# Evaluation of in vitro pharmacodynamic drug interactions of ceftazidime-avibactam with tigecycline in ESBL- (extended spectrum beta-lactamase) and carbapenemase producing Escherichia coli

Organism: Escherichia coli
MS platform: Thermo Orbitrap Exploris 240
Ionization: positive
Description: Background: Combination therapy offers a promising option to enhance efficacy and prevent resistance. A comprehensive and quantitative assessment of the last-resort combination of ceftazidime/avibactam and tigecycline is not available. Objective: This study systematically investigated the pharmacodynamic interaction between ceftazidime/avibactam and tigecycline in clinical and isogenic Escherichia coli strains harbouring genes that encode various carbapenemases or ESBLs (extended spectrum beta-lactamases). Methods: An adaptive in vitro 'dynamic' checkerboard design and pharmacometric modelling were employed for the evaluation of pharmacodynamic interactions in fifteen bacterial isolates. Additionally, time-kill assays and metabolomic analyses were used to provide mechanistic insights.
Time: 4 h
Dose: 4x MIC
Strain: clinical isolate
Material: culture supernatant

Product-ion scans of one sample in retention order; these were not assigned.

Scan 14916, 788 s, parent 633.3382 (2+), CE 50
166.3048 (22), 198.8495 (20), 227.8483 (19), 228.3989 (47), 228.4293 (100), 405.2226 (30), 468.7357 (18), 492.9730 (20), 633.3430 (22), 965.5096 (19)

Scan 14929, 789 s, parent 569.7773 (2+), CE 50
124.7273 (14), 125.0521 (15), 156.6065 (13), 164.6332 (18), 190.9008 (12), 228.4121 (100), 372.2239 (16), 628.2682 (23), 913.4562 (20), 922.8412 (16), 1096.4941 (14)

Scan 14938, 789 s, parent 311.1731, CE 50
56.0494 (4), 84.0807 (100), 85.0839 (42), 129.1021 (5)

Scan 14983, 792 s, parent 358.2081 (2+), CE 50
84.0806 (100), 118.4511 (13), 127.0867 (41), 129.1023 (44), 130.0865 (25), 145.7223 (13), 147.1128 (33), 149.4006 (13), 155.0811 (17), 226.1547 (16), 228.4158 (30), 244.1651 (66), 358.2070 (75), 368.3634 (14)

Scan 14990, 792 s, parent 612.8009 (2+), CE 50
228.4066 (100), 228.4388 (37), 320.1489 (16), 338.0549 (16), 341.9949 (14), 464.6818 (15)

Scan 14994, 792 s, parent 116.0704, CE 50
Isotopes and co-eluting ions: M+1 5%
70.0650 (100), 116.0705 (19)

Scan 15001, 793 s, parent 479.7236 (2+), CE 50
117.9785 (14), 128.4631 (13), 134.6740 (12), 228.4225 (100), 386.7695 (17), 522.2856 (13), 607.0938 (14), 644.1527 (14)

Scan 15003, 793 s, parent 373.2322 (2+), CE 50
84.0809 (44), 85.0840 (9), 86.0962 (51), 129.1026 (21), 130.0873 (9), 142.6817 (9), 228.4176 (100)

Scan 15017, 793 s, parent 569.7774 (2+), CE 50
171.0761 (14), 228.4233 (100), 481.7270 (10), 628.2692 (16)

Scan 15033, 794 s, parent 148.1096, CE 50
84.0807 (31), 85.0839 (100), 131.0897 (21)

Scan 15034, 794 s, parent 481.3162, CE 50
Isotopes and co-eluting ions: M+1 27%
132.8537 (14), 205.3512 (15), 225.1271 (30), 228.4182 (100), 247.0900 (14)

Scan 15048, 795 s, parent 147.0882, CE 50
84.0806 (100), 130.0861 (16)
